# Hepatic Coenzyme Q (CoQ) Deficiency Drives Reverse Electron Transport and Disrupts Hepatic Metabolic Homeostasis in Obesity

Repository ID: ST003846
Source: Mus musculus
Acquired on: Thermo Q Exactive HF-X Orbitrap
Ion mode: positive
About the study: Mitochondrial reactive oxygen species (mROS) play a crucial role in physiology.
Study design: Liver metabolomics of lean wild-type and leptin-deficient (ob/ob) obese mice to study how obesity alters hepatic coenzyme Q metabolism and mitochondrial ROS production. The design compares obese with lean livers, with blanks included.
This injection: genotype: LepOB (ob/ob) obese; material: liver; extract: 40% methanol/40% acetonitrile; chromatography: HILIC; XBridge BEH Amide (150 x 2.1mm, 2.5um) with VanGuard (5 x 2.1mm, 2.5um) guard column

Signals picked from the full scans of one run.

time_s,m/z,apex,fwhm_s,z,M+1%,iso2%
112,766.541,1.3e6,5,1,42,-
112,792.555,9.9e5,6,1,54,23
112,740.524,8.8e5,6,1,54,-
112,790.539,8.4e5,5,1,43,-
112,253.101,6.6e5,5,-,-,-
112,744.556,6.4e5,8,1,59,-
112,772.587,6.2e5,5,1,47,-
112,742.540,5.9e5,6,1,39,-
112,627.536,4.8e5,6,1,42,-
112,731.607,4.2e5,6,-,-,-
112,716.524,3.9e5,6,1,56,-
112,774.603,3.3e5,5,1,37,-
112,828.553,3.1e5,12,1,62,-
112,820.585,2.9e5,5,1,71,-
112,796.586,2.6e5,5,1,68,-
112,738.508,2.6e5,5,-,-,-
112,887.567,2.2e5,9,1,47,-
112,798.602,2.2e5,5,1,49,-
112,800.618,2.0e5,6,1,53,-
112,746.607,1.9e5,5,1,47,-
112,746.572,1.9e5,5,-,-,-
113,813.685,6.7e5,9,1,53,17
113,836.545,5.2e5,10,1,60,16
113,785.654,2.4e5,7,-,-,-
113,811.669,2.4e5,8,-,-,-
117,533.326,1.4e6,7,1,28,5
117,516.300,2.3e5,9,1,38,-
118,583.325,2.0e5,4,-,-,-
119,130.159,2.4e5,9,-,-,-
121,229.228,1.8e6,8,1,13,-
122,175.048,4.9e5,5,-,-,-
122,153.066,4.3e5,5,-,-,-
124,220.971,1.9e5,23,-,-,-
129,158.013,1.3e6,141,1,5,-
130,179.036,3.6e5,12,-,-,-
130,186.996,3.5e5,48,-,-,-
132,198.989,2.7e5,45,-,-,-
137,414.132,7.7e6,5,1,20,31
137,261.131,3.9e6,143,1,11,-
137,114.092,2.1e6,108,-,-,-
